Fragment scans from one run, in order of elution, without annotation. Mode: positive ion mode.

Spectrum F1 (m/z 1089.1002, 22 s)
150.090,100  151.095,13  168.102,57

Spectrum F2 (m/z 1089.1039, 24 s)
150.091,100  151.098,13  168.101,44  627.560,4  729.778,4

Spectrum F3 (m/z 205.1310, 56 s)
74.950,6  117.019,9  131.956,6  143.997,7  158.990,5  159.026,7  159.947,7  160.074,39  161.078,4  164.009,7  175.001,5  175.980,6  179.054,5  183.043,10  184.944,5  186.998,4  194.990,8  205.130,100

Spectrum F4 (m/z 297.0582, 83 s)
105.033,100  106.035,12  147.034,6  279.056,8  297.058,14

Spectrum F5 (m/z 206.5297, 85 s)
105.032,100  110.013,11  116.072,11  123.118,11  130.964,9  131.949,10  132.982,22  143.958,11  147.039,10  158.993,14  159.969,11  174.964,13  177.013,14  177.059,14  180.947,12  190.973,11  194.009,10  203.060,14

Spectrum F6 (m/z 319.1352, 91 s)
105.031,10  177.052,7  261.120,13  275.093,7  278.116,4  308.896,4  308.967,6  317.113,7  319.134,100

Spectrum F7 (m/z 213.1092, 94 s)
98.971,9  105.032,12  143.996,14  149.946,4  167.969,7  172.943,14  182.021,14  185.029,8  192.113,6  192.998,9  206.976,9  208.995,8  213.107,100

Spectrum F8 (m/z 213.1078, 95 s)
84.960,7  161.020,7  213.108,100

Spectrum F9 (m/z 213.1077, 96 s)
97.991,3  105.034,28  130.064,3  153.112,2  158.995,2  160.992,3  161.025,3  162.003,5  177.048,3  178.064,5  180.050,3  182.995,3  192.998,6  193.031,3  205.071,4  206.978,3  207.184,3  213.108,100

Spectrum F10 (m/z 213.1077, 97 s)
91.055,6  95.046,7  105.033,60  143.997,15  144.082,4  145.026,7  146.955,4  147.043,10  148.939,3  150.985,10  172.959,6  177.070,4  177.088,5  189.957,5  206.983,7  211.014,7  213.109,100

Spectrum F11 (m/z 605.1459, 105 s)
237.040,8  249.008,8  271.047,7  280.995,8  284.028,10  323.050,12  337.055,20  353.057,10  373.983,8  433.111,8  443.119,29  444.131,8  469.102,9  470.074,7  473.104,28  474.104,11  485.103,7  605.154,100

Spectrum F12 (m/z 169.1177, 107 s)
85.966,8  111.042,7  112.125,12  118.958,6  124.085,6  127.962,7  133.970,8  139.047,9  169.119,100

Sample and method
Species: Citrus sinensis
Mass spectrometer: maXis 4G
Study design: Leaf tissues from one branch of a Bridal Sachet sweet orange plant were sampled for a 3D leaf metabolite mapping experiment. Healthy and HLB (citrus greening)-infected plants were sampled.
Material: leaf
Extract: ethanol (100%)
Study: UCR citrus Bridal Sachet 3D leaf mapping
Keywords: citrus, orange, HLB, greening, leaf
Accession: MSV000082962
